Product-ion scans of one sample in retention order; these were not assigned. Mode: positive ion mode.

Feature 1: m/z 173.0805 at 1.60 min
124.9763; 37 / 132.0101; 33 / 133.9796; 100 / 137.0593; 28 / 142.9915; 43 /
156.9785; 28

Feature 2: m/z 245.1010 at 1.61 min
123.0129; 5 / 198.9864; 20 / 229.0086; 14 / 245.1004; 100

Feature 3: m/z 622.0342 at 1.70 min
185.0288; 8 / 186.9630; 10 / 254.9166; 11 / 264.9783; 9 / 271.9353; 11 /
282.0436; 6 / 289.9454; 17 / 290.9185; 6 / 331.9548; 9 / 354.9312; 4 /
375.9748; 8 / 394.9044; 6 / 475.9980; 7 / 477.9824; 7 / 478.9801; 8 /
483.7805; 7 / 487.9108; 5 / 489.6669; 9 / 539.9819; 7 / 560.4283; 8 /
584.7737; 7 / 622.0284; 100

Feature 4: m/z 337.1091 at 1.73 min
123.1305; 14 / 127.0401; 19 / 185.0784; 24 / 201.0296; 12 / 211.0741; 4 /
222.9446; 10 / 238.8785; 11 / 244.8641; 14 / 251.9164; 15 / 274.9371; 16 /
294.9726; 14 / 295.2245; 10 / 311.9614; 27 / 314.9214; 22 / 321.1171; 21 /
335.1707; 55 / 335.2556; 12 / 337.1059; 100

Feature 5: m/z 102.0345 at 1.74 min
79.0149; 5 / 84.9594; 45 / 88.0239; 100 / 99.5310; 41

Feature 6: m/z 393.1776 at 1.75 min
113.1359; 18 / 149.0237; 9 / 158.1183; 13 / 251.0829; 10 / 273.0736; 9 /
277.0837; 9 / 278.1036; 10 / 291.9084; 4 / 300.0726; 11 / 318.8702; 5 /
348.1947; 6 / 351.7583; 6 / 374.8150; 6 / 374.9490; 5 / 391.0974; 5 /
391.2682; 7 / 393.1723; 100

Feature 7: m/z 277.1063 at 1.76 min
163.0335; 10 / 165.0168; 9 / 176.9019; 10 / 191.0835; 13 / 203.1117; 11 /
213.9502; 14 / 217.1045; 12 / 231.0593; 8 / 231.9269; 9 / 234.9584; 5 /
253.9757; 9 / 258.9223; 13 / 266.9543; 25 / 277.1029; 100

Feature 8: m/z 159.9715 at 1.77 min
95.0271; 16 / 104.0308; 17 / 113.9616; 12 / 114.0904; 17 / 120.8738; 3 /
126.0452; 40 / 138.9872; 10 / 139.0509; 100 / 141.9571; 11 / 148.0578; 80 /
152.9550; 12

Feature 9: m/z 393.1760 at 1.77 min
172.1113; 9 / 244.0667; 12 / 253.1549; 8 / 255.0596; 12 / 267.2744; 19 /
277.0945; 9 / 279.8565; 11 / 299.0739; 6 / 300.0842; 6 / 319.1882; 8 /
330.8862; 9 / 345.0744; 6 / 347.1138; 9 / 357.9056; 9 / 361.1398; 17 /
372.9128; 20 / 390.9554; 11 / 393.1728; 100

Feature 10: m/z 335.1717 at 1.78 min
149.0613; 6 / 195.0636; 7 / 231.0482; 7 / 248.0434; 6 / 275.1813; 2 /
291.1716; 2 / 294.9293; 6 / 303.9301; 7 / 312.9342; 14 / 318.0665; 4 /
323.7665; 5 / 335.1687; 100

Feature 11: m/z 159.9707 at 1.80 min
90.9752; 12 / 117.0374; 15 / 122.9734; 17 / 125.9621; 13 / 130.9637; 13 /
131.9719; 10 / 139.0276; 17 / 139.0545; 100 / 141.9598; 19 / 143.9849; 10 /
148.0601; 58 / 159.9715; 50

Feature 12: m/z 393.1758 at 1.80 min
271.9575; 1 / 298.8755; 2 / 299.0790; 17 / 300.0768; 4 / 307.1708; 5 /
323.1179; 9 / 343.1153; 7 / 363.1223; 4 / 367.2106; 4 / 374.8990; 5 /
391.1007; 8 / 393.1741; 100

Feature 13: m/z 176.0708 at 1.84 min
99.0581; 17 / 132.0436; 28 / 137.0150; 17 / 138.9654; 14 / 154.0663; 21 /
156.9735; 23 / 157.9696; 26 / 158.0014; 31 / 158.9637; 10 / 176.0724; 100

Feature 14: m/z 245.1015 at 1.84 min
204.0269; 23 / 214.4335; 33 / 245.1001; 100

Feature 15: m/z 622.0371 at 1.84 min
167.9994; 8 / 225.0647; 12 / 226.9275; 9 / 229.9265; 13 / 267.9414; 9 /
269.9521; 15 / 270.9220; 10 / 292.9245; 11 / 374.9633; 9 / 435.9640; 10 /
443.3125; 10 / 456.2760; 12 / 475.9691; 10 / 477.9918; 9 / 484.6954; 12 /
516.9001; 10 / 549.7597; 10 / 550.7422; 9 / 556.7818; 8 / 558.0648; 10 /
603.4756; 8 / 622.0325; 100

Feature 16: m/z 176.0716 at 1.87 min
88.9487; 4 / 119.0329; 9 / 133.9769; 14 / 138.9644; 12 / 140.9681; 15 /
146.9648; 20 / 157.9769; 19 / 158.0022; 4 / 159.9731; 12 / 176.0752; 100

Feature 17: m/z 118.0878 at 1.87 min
100.0231; 14 / 100.0470; 13 / 118.0862; 100

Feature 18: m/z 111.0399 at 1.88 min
88.0255; 57 / 95.0651; 14 / 97.0284; 49 / 100.0322; 100 / 102.9077; 21 /
104.0259; 79

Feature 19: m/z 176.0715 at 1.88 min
87.0461; 8 / 106.9907; 10 / 132.0442; 19 / 135.9434; 8 / 140.9714; 15 /
154.0569; 32 / 157.9689; 4 / 159.9729; 17 / 176.0703; 100

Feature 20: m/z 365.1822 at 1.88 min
249.0619; 8 / 263.0766; 5 / 308.8661; 4 / 319.1412; 6 / 322.9925; 3 /
331.3833; 9 / 349.1461; 6 / 365.1811; 100

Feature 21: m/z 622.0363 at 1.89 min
224.9857; 14 / 246.9261; 15 / 249.9297; 14 / 267.9401; 21 / 269.9329; 9 /
275.9217; 17 / 285.9536; 15 / 306.3357; 19 / 337.1033; 21 / 362.1682; 8 /
391.9694; 11 / 410.8703; 8 / 413.9750; 10 / 443.0886; 20 / 477.9742; 5 /
478.0044; 16 / 535.4047; 11 / 540.0111; 27 / 557.4393; 32 / 576.8431; 9 /
605.9229; 9 / 622.0324; 100

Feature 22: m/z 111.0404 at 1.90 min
79.0166; 45 / 88.0230; 100 / 97.0312; 25 / 99.0127; 49 / 99.0387; 34 /
99.9236; 10 / 100.9929; 20 / 107.0743; 10

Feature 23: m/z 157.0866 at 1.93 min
154.9924; 100

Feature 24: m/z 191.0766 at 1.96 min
84.9615; 22 / 107.0248; 30 / 144.1010; 22 / 148.9763; 28 / 160.0562; 31 /
162.0099; 100 / 162.1215; 6 / 174.0377; 26 / 174.9836; 23 / 175.1286; 17

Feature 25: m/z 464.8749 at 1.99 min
221.0594; 20 / 237.1773; 23 / 263.0862; 29 / 299.8914; 28 / 307.1060; 65 /
307.1466; 22 / 314.8480; 34 / 332.8723; 47 / 351.1334; 100 / 352.0044; 24 /
352.1482; 20 / 368.8772; 24 / 372.8667; 27 / 373.1190; 70 / 374.1147; 24 /
385.3857; 41 / 389.9136; 20 / 393.8406; 21 / 410.8541; 30 / 426.1686; 21 /
428.8456; 23 / 446.8718; 19

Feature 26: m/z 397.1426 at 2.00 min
171.0296; 3 / 189.0437; 2 / 202.0912; 3 / 237.0683; 4 / 263.0780; 12 /
289.0963; 2 / 307.1070; 14 / 351.1334; 100 / 352.1346; 9 / 353.1394; 8 /
361.0094; 2

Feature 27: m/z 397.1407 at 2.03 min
189.0437; 8 / 200.1251; 6 / 222.1794; 7 / 234.9608; 7 / 247.8736; 7 /
251.0783; 5 / 263.0760; 4 / 263.0999; 6 / 264.0814; 7 / 291.3334; 3 /
292.1898; 3 / 307.1051; 19 / 322.8307; 5 / 351.0953; 8 / 351.1341; 100 /
352.1512; 13 / 353.1368; 8 / 354.0997; 7 / 382.9799; 5 / 393.8101; 12

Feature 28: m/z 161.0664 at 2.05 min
84.9591; 1 / 90.9475; 1 / 95.0250; 1 / 102.9680; 1 / 113.0338; 2 /
117.0393; 2 / 119.0042; 2 / 120.9843; 2 / 125.9867; 2 / 126.0079; 1 /
126.0464; 2 / 135.0463; 1 / 139.0517; 17 / 143.9950; 3 / 145.0185; 5 /
148.0581; 7 / 152.0548; 2 / 161.0647; 100

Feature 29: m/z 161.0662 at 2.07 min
84.9594; 1 / 89.0598; 1 / 99.9773; 1 / 102.9690; 1 / 104.0317; 1 /
117.0380; 5 / 119.0014; 1 / 126.0435; 5 / 134.9947; 1 / 135.0513; 1 /
138.9896; 1 / 139.0523; 15 / 143.9981; 2 / 148.0563; 7 / 148.1183; 1 /
149.0565; 1 / 161.0646; 100

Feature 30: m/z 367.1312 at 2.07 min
161.0738; 2 / 189.0425; 4 / 207.0563; 5 / 233.0694; 10 / 234.0742; 2 /
251.0796; 9 / 277.0946; 15 / 278.0997; 3 / 295.1105; 3 / 321.1248; 100 /
322.1276; 17 / 323.1242; 3 / 365.1726; 2

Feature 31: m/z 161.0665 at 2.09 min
84.9615; 2 / 98.9754; 1 / 100.9327; 1 / 100.9890; 1 / 102.9785; 1 /
109.0419; 1 / 117.0399; 2 / 118.9995; 1 / 126.0456; 4 / 135.0522; 1 /
137.0149; 1 / 138.9897; 1 / 139.0520; 23 / 143.9986; 4 / 145.0180; 3 /
148.0583; 10 / 161.0652; 100

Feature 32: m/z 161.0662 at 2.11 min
100.9895; 1 / 105.0289; 1 / 117.0381; 2 / 126.0443; 2 / 139.0525; 11 /
140.0575; 1 / 143.9962; 1 / 145.0204; 1 / 148.0584; 3 / 161.0652; 100

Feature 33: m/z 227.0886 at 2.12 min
94.0193; 76 / 117.0358; 61 / 124.0852; 41 / 146.0377; 90 / 174.0728; 100 /
184.9596; 60 / 186.9918; 44 / 199.0971; 79 / 204.0612; 90 / 204.9833; 70 /
205.0463; 69 / 207.9845; 66 / 209.9464; 89 / 211.0733; 56

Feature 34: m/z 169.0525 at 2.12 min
125.0266; 28 / 136.0462; 7 / 147.0406; 38 / 150.9682; 21 / 169.0515; 100

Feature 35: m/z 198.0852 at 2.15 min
112.0738; 4 / 126.0439; 6 / 152.1152; 4 / 154.0580; 15 / 154.1662; 1 /
154.1969; 2 / 156.9715; 4 / 159.0309; 3 / 167.0635; 5 / 174.9678; 3 /
176.0690; 39 / 176.9911; 4 / 177.0762; 4 / 179.0458; 4 / 181.0417; 4 /
192.9814; 3 / 193.0346; 2 / 198.0836; 100

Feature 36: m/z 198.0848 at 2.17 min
84.9654; 2 / 117.0363; 3 / 132.0313; 4 / 145.0186; 4 / 153.0499; 3 /
154.0569; 16 / 157.1615; 1 / 158.9702; 3 / 163.1119; 3 / 174.9810; 3 /
175.0378; 2 / 176.0680; 22 / 178.9796; 2 / 179.0724; 2 / 180.0955; 3 /
180.9978; 2 / 189.0377; 1 / 193.0389; 2 / 198.0846; 100

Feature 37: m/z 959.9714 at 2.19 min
497.7408; 6 / 499.1457; 14 / 518.1063; 10 / 549.0961; 12 / 579.9824; 9 /
608.1962; 10 / 620.6838; 21 / 743.9133; 9 / 790.9003; 14 / 902.0428; 9 /
911.6283; 16 / 941.0034; 13 / 958.0399; 11 / 959.9615; 100

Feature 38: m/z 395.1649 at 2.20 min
185.0843; 9 / 188.9565; 6 / 234.0798; 4 / 237.0635; 3 / 245.0743; 6 /
261.1812; 8 / 281.8958; 5 / 286.3267; 5 / 307.1153; 7 / 314.1930; 7 /
327.1808; 7 / 333.1201; 9 / 337.3850; 6 / 339.4022; 4 / 351.1361; 14 /
359.8704; 5 / 365.2059; 2 / 368.8746; 4 / 370.2079; 5 / 378.1963; 6 /
392.8657; 5 / 395.1661; 100

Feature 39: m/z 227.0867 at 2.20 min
99.0444; 21 / 116.0302; 18 / 161.9710; 16 / 170.0213; 27 / 184.9915; 21 /
190.0684; 23 / 205.0302; 14 / 209.0787; 15 / 227.0881; 100

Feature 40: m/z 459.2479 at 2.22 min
133.0867; 47 / 141.0668; 18 / 142.0564; 11 / 153.0558; 65 / 154.0528; 18 /
175.0990; 17 / 177.1136; 31 / 185.0904; 23 / 195.1205; 15 / 214.0865; 11 /
215.0944; 58 / 216.1000; 11 / 229.1062; 15 / 241.1092; 22 / 259.1192; 100 /
259.1758; 13 / 260.1198; 18 / 277.0819; 14 / 303.1425; 57 / 380.8702; 11 /
427.2112; 49 / 428.2276; 50

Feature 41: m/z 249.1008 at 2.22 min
86.0958; 7 / 125.0401; 5 / 126.0424; 9 / 139.0527; 8 / 144.0414; 5 /
145.0142; 5 / 154.0183; 5 / 157.0228; 8 / 157.0474; 8 / 163.0276; 13 /
174.0588; 7 / 189.0585; 6 / 195.1240; 8 / 197.9007; 6 / 207.0518; 10 /
213.0590; 7 / 213.9648; 7 / 222.0446; 7 / 222.9227; 6 / 230.9253; 13 /
233.0838; 20 / 249.1002; 100

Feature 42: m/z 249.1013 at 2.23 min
95.0235; 4 / 100.0165; 4 / 116.0294; 7 / 126.0429; 5 / 137.0387; 8 /
147.0459; 6 / 153.0441; 5 / 155.0447; 4 / 157.0151; 5 / 163.0278; 15 /
169.0632; 6 / 175.0582; 5 / 179.0636; 5 / 180.0567; 5 / 189.0388; 12 /
191.9480; 5 / 198.0748; 4 / 207.0576; 8 / 211.9041; 5 / 219.0908; 5 /
233.0855; 6 / 249.1006; 100

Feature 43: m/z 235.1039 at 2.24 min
131.0728; 1 / 144.0336; 2 / 150.0097; 5 / 154.0522; 3 / 161.0081; 4 /
163.0248; 3 / 198.0838; 7 / 204.0787; 21 / 213.0882; 17 / 219.0568; 4 /
219.1985; 5 / 233.0558; 4 / 235.1018; 100

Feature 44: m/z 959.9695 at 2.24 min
291.0697; 11 / 445.0490; 10 / 446.8553; 9 / 473.0502; 10 / 482.2309; 9 /
493.1317; 9 / 616.7595; 12 / 692.5389; 9 / 693.6349; 10 / 694.3788; 10 /
698.9882; 14 / 720.9326; 20 / 731.0932; 9 / 732.6942; 13 / 765.1450; 14 /
839.5453; 15 / 869.3350; 9 / 894.5854; 10 / 896.0454; 8 / 938.9127; 10 /
955.2355; 12 / 959.9562; 100

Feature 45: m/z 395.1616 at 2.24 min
146.9476; 9 / 167.0680; 48 / 181.0860; 30 / 208.0585; 36 / 210.8083; 26 /
247.0646; 51 / 262.2164; 23 / 263.0769; 100 / 287.3298; 30 / 303.3123; 45 /
322.9458; 32 / 338.1006; 18 / 368.7816; 38 / 370.3549; 64 / 377.2039; 18 /
377.8897; 50 / 380.9914; 15 / 393.1747; 27 / 393.2248; 47 / 393.3166; 28

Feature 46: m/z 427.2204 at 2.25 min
97.0297; 52 / 133.0872; 56 / 139.0509; 47 / 141.0560; 65 / 149.0712; 38 /
153.0592; 41 / 171.0658; 100 / 185.0816; 53 / 215.0942; 79 / 230.1134; 36 /
233.9409; 41 / 236.0649; 52 / 249.0990; 35 / 259.1181; 87 / 277.0721; 42 /
297.0523; 33 / 321.3925; 45 / 339.8613; 37 / 352.8635; 31 / 357.1842; 38 /
396.0615; 39 / 424.9812; 57

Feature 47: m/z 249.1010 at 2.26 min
125.0600; 2 / 129.0511; 3 / 142.9965; 3 / 145.0078; 3 / 147.0507; 5 /
153.0519; 3 / 161.0433; 2 / 163.0275; 6 / 165.0467; 3 / 176.0463; 4 /
181.0432; 2 / 187.0267; 3 / 189.0403; 3 / 195.0268; 3 / 196.0704; 4 /
202.9935; 3 / 221.0347; 2 / 230.0514; 3 / 233.0888; 13 / 241.0204; 3 /
243.0522; 4 / 249.0989; 100

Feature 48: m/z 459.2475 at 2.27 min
141.0537; 17 / 149.0835; 7 / 153.0558; 17 / 171.0673; 16 / 175.1008; 12 /
177.1104; 8 / 195.1050; 9 / 195.1214; 8 / 196.1301; 6 / 197.0807; 7 /
215.0918; 37 / 229.1098; 9 / 241.1060; 6 / 259.1183; 100 / 260.1263; 13 /
303.1428; 72 / 304.1470; 10 / 327.1988; 13 / 415.9630; 6 / 427.2198; 26 /
428.2197; 10 / 429.2280; 8

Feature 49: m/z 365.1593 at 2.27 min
117.0942; 1 / 189.0457; 1 / 191.0621; 1 / 223.0635; 1 / 225.0508; 1 /
261.0605; 1 / 277.0888; 1 / 291.8693; 1 / 306.8618; 1 / 319.0047; 1 /
327.2037; 1 / 331.8593; 1 / 333.8979; 1 / 340.9558; 1 / 351.0608; 1 /
363.1642; 1 / 365.1573; 100

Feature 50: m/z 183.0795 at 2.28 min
117.0385; 1 / 126.0433; 1 / 129.9962; 1 / 137.0100; 1 / 139.0505; 4 /
145.0182; 1 / 148.0576; 2 / 152.0591; 1 / 161.0652; 27 / 162.0694; 1 /
163.0291; 1 / 183.0782; 100

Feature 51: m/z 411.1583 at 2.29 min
183.0767; 3 / 189.0438; 7 / 207.0520; 6 / 233.0691; 16 / 234.0742; 3 /
251.0818; 5 / 256.9016; 2 / 277.0934; 9 / 278.0916; 3 / 303.1110; 2 /
321.1215; 17 / 363.1434; 2 / 365.1484; 100 / 366.1524; 23 / 367.1581; 3 /
388.8874; 2

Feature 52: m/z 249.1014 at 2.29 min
95.0246; 14 / 98.9861; 14 / 112.9883; 16 / 126.0437; 11 / 133.0791; 12 /
138.9454; 7 / 143.0308; 14 / 145.0179; 13 / 155.0546; 4 / 167.1098; 2 /
180.0603; 9 / 189.1335; 11 / 202.0659; 12 / 203.0212; 9 / 214.9154; 13 /
219.0473; 8 / 225.0689; 10 / 227.0872; 32 / 231.0507; 6 / 232.0208; 11 /
233.0900; 38 / 249.1006; 100

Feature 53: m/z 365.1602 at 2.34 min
125.1311; 18 / 129.1003; 15 / 157.1474; 16 / 197.1348; 14 / 198.0880; 23 /
207.0469; 9 / 233.0932; 8 / 238.0789; 3 / 251.0762; 11 / 268.0746; 12 /
290.8797; 10 / 305.1493; 16 / 305.1880; 11 / 312.8584; 5 / 313.2309; 15 /
318.9099; 11 / 327.3712; 24 / 331.9001; 11 / 335.3589; 14 / 363.1637; 100 /
363.2194; 8 / 363.2851; 9

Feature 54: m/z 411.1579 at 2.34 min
112.0839; 32 / 233.0641; 19 / 235.0785; 10 / 251.0850; 18 / 261.1559; 15 /
277.0923; 47 / 310.3694; 24 / 331.1193; 17 / 331.2847; 7 / 332.8586; 18 /
343.8909; 16 / 345.1424; 9 / 358.8631; 25 / 359.2499; 15 / 365.1555; 100 /
366.1571; 68 / 370.9093; 14 / 376.9246; 17 / 386.9250; 29 / 393.3264; 17 /
409.1999; 34 / 409.2258; 30

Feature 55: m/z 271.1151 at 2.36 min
95.0859; 2 / 112.0857; 3 / 118.9973; 2 / 123.0332; 2 / 126.0482; 2 /
163.0306; 3 / 164.9853; 3 / 166.0556; 3 / 167.0480; 2 / 169.0630; 2 /
173.0690; 3 / 182.0726; 3 / 189.0411; 5 / 196.0638; 3 / 207.0525; 9 /
218.0766; 4 / 225.0648; 4 / 233.0698; 2 / 251.0750; 7 / 253.1896; 2 /
255.0993; 4 / 271.1136; 100

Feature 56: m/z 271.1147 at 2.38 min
119.0010; 2 / 124.9905; 3 / 139.0455; 2 / 143.0310; 2 / 144.0367; 2 /
145.0193; 4 / 153.0527; 3 / 158.0406; 2 / 163.0312; 5 / 166.0570; 4 /
169.0592; 3 / 181.0392; 3 / 183.0562; 2 / 189.0442; 5 / 190.0641; 2 /
207.0528; 3 / 233.0743; 5 / 234.9526; 5 / 249.1065; 4 / 252.9648; 2 /
255.0998; 19 / 271.1119; 100

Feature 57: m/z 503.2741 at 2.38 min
89.0619; 7 / 97.0296; 10 / 133.0867; 17 / 151.1001; 9 / 153.0541; 41 /
171.0651; 20 / 175.1007; 7 / 177.1113; 11 / 185.0810; 13 / 195.1236; 9 /
197.0864; 9 / 215.0918; 27 / 229.1059; 10 / 241.1060; 14 / 259.1191; 77 /
260.1244; 7 / 303.1447; 100 / 304.1458; 24 / 321.1562; 8 / 347.1720; 55 /
348.1747; 13 / 471.2435; 46

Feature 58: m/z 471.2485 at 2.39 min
149.0772; 30 / 151.0966; 30 / 153.0565; 26 / 187.0246; 24 / 220.0972; 40 /
241.1135; 52 / 253.1640; 24 / 259.1195; 34 / 261.1285; 26 / 285.1252; 29 /
303.1426; 100 / 304.1399; 45 / 347.1696; 61 / 348.0831; 32 / 365.2124; 27 /
373.9403; 24 / 388.9236; 32 / 391.1981; 23 / 395.8441; 39 / 452.8184; 30 /
469.2357; 31 / 471.2474; 21

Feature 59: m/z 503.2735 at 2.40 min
133.0856; 10 / 141.0551; 5 / 151.0964; 8 / 153.0538; 19 / 171.0650; 12 /
185.0792; 6 / 195.1214; 16 / 197.0818; 9 / 215.0921; 16 / 217.1026; 6 /
241.1044; 13 / 259.1173; 49 / 260.1179; 7 / 261.1288; 4 / 303.1468; 100 /
304.1451; 20 / 305.1497; 6 / 347.1701; 51 / 348.1772; 9 / 391.1900; 5 /
471.2468; 7 / 472.2482; 5

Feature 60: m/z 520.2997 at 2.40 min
109.0284; 13 / 153.0547; 19 / 159.0514; 7 / 175.0952; 8 / 197.0791; 8 /
215.0917; 9 / 240.1571; 6 / 241.1100; 9 / 259.1227; 11 / 261.1372; 9 /
271.1122; 23 / 303.1440; 100 / 321.1589; 7 / 347.1741; 56 / 348.1747; 7 /
365.1813; 7 / 391.1945; 10 / 454.2371; 8 / 471.2418; 69 / 472.2495; 17 /
503.2664; 6 / 509.5179; 6

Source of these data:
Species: Homo sapiens
Instrument: maXis
Study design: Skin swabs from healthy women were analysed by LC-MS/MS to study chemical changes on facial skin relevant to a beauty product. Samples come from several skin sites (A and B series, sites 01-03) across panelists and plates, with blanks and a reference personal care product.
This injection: method: C18 reverse phase, ESI positive, maXis; extract: ethanol-water 1:1; clinical group: healthy; material: facial skin swab
Project: Shiseido skin samples
MassIVE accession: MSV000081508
